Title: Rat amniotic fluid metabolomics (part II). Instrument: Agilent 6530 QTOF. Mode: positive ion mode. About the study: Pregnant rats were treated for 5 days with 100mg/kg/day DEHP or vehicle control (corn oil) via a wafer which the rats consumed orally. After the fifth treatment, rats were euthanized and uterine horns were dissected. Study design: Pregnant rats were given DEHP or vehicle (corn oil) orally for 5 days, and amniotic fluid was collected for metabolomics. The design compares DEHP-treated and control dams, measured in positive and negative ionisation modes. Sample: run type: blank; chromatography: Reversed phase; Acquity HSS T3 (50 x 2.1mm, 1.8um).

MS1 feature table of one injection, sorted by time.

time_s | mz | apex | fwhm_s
1492 | 425.768 | 8.3e3 | 4
1492 | 814.562 | 8.0e3 | 6
1493 | 834.074 | 1.5e4 | 4
1493 | 415.760 | 4.5e3 | 5
1493 | 752.556 | 4.4e3 | 6
1493 | 825.556 | 4.0e3 | 4
1493 | 853.570 | 1.3e4 | 4
1493 | 748.581 | 6.6e3 | 5
1493 | 918.552 | 5.5e3 | 5
1493 | 403.772 | 5.3e3 | 5
1493 | 445.763 | 4.4e3 | 4
1494 | 116.986 | 5.7e3 | 8
1494 | 756.589 | 5.2e3 | 5
1494 | 168.982 | 1.2e4 | 7
1494 | 167.013 | 1.1e4 | 8
1494 | 820.580 | 1.1e4 | 5
1494 | 99.970 | 9.9e3 | 7
1494 | 140.995 | 8.4e3 | 7
1494 | 411.295 | 7.1e3 | 6
1494 | 819.586 | 6.2e3 | 6
1494 | 141.961 | 6.1e3 | 6
1494 | 411.791 | 5.3e3 | 5
1494 | 800.577 | 4.0e3 | 7
1494 | 158.012 | 3.8e3 | 5
1494 | 801.575 | 3.8e3 | 3
1494 | 820.069 | 3.6e3 | 9
1495 | 792.575 | 2.6e4 | 6
1495 | 184.986 | 2.6e4 | 7
1495 | 143.959 | 2.6e4 | 7
1495 | 798.596 | 1.8e4 | 5
1495 | 145.954 | 9.9e3 | 7
1495 | 793.067 | 5.5e3 | 3
1495 | 418.778 | 5.4e3 | 5
1495 | 101.965 | 3.9e3 | 7
1495 | 767.588 | 3.6e3 | 4
1495 | 821.579 | 1.2e4 | 5
1495 | 745.615 | 9.6e3 | 5
1495 | 806.584 | 9.5e3 | 6
1495 | 404.780 | 9.3e3 | 3
1495 | 841.571 | 8.2e3 | 6
1495 | 810.073 | 7.2e3 | 4
1495 | 504.346 | 7.1e3 | 4
1495 | 870.555 | 4.3e3 | 3
1495 | 798.068 | 3.6e3 | 8
1496 | 826.560 | 4.4e3 | 11
1496 | 821.069 | 4.3e3 | 6
1496 | 818.072 | 2.3e4 | 6
1496 | 894.553 | 6.3e3 | 5
1496 | 361.169 | 5.0e3 | 5
1496 | 831.572 | 4.4e3 | 8
1497 | 768.559 | 2.5e4 | 4
1497 | 433.765 | 4.6e3 | 5
1498 | 718.575 | 7.8e3 | 5
1498 | 838.566 | 6.0e3 | 3
1501 | 744.555 | 7.9e3 | 6
1505 | 814.561 | 1.1e4 | 5
1505 | 817.582 | 1.6e4 | 8
1505 | 337.168 | 9.6e3 | 10
1505 | 422.762 | 5.0e3 | 8
1505 | 827.573 | 4.5e3 | 16
1506 | 421.764 | 7.9e3 | 8
1506 | 820.613 | 7.7e3 | 6
1506 | 806.903 | 4.7e3 | 2
1506 | 414.776 | 4.1e3 | 9
1506 | 506.361 | 1.8e4 | 8
1506 | 870.554 | 1.1e4 | 10
1506 | 817.088 | 6.6e3 | 7
1506 | 424.303 | 6.5e3 | 7
1507 | 830.579 | 2.1e4 | 5
1507 | 424.783 | 1.3e4 | 8
1507 | 782.586 | 9.6e3 | 5
1507 | 839.590 | 7.5e3 | 5
1507 | 832.080 | 6.8e3 | 6
1507 | 840.066 | 6.3e3 | 8
1507 | 339.169 | 3.8e3 | 3
1507 | 772.602 | 5.4e3 | 6
1508 | 720.589 | 2.2e4 | 5
1508 | 833.586 | 1.3e4 | 16
1508 | 834.085 | 5.5e3 | 5
1508 | 855.581 | 3.8e3 | 8
1508 | 742.570 | 1.3e4 | 6
1508 | 784.576 | 8.3e3 | 10
1508 | 771.630 | 8.1e3 | 7
1508 | 379.772 | 8.0e3 | 6
1508 | 416.777 | 5.9e3 | 7
1508 | 785.065 | 5.6e3 | 6
1508 | 798.082 | 4.7e3 | 8
1508 | 405.293 | 4.5e3 | 9
1508 | 773.066 | 3.9e3 | 6
1509 | 794.602 | 1.6e4 | 8
1509 | 752.557 | 4.5e3 | 6
1509 | 702.541 | 3.7e3 | 6
1509 | 391.771 | 1.2e4 | 6
1509 | 810.071 | 6.5e3 | 6
1509 | 864.569 | 3.7e3 | 9
1510 | 766.570 | 2.0e4 | 7
1510 | 816.585 | 1.2e4 | 8
1510 | 819.076 | 7.7e3 | 8
1510 | 743.571 | 5.6e3 | 7
1510 | 800.071 | 5.5e3 | 6
